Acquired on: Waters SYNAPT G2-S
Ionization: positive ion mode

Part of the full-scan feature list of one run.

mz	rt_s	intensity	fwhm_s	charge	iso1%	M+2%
285.076	170	2.6e3	4	-	-	-
189.127	170	1.9e3	4	-	-	-
423.161	170	1.6e3	4	-	-	-
239.127	170	1.1e3	4	-	-	-
195.101	170	8.3e2	5	-	-	-
255.158	170	7.4e2	5	-	-	-
210.111	170	7.3e2	5	-	-	-
120.996	170	6.4e2	5	-	-	-
362.172	170	4.8e2	7	-	-	-
212.129	170	4.0e2	10	-	-	-
265.143	170	3.2e2	5	-	-	-
266.138	171	2.0e3	5	-	-	-
371.167	171	1.6e3	6	-	-	-
237.148	171	1.6e3	9	-	-	-
191.107	171	1.5e3	5	-	-	-
177.128	171	6.2e2	9	-	-	-
268.154	172	2.6e3	4	-	-	-
250.145	172	1.9e3	4	-	-	-
151.112	172	1.7e3	4	-	-	-
193.122	172	1.2e3	4	-	-	-
175.112	172	1.1e3	5	-	-	-
147.117	172	9.4e2	18	-	-	-
428.174	172	8.8e2	5	-	-	-
236.092	172	6.5e2	8	-	-	-
151.075	172	4.0e2	12	-	-	-
176.072	172	3.8e2	20	-	-	-
221.130	172	3.5e2	7	-	-	-
491.118	173	5.9e3	4	-	-	-
275.091	173	5.3e3	4	-	-	-
235.108	173	4.7e3	4	-	-	-
149.060	173	4.2e3	4	-	-	-
349.136	173	4.0e3	4	-	-	-
233.128	173	3.4e3	4	-	-	-
277.118	173	3.0e3	4	-	-	-
473.105	173	2.4e3	3	-	-	-
134.097	173	2.3e3	4	-	-	-
315.086	173	1.5e3	4	-	-	-
121.065	173	1.4e3	4	-	-	-
249.148	173	1.1e3	4	-	-	-
181.049	173	8.7e2	5	-	-	-
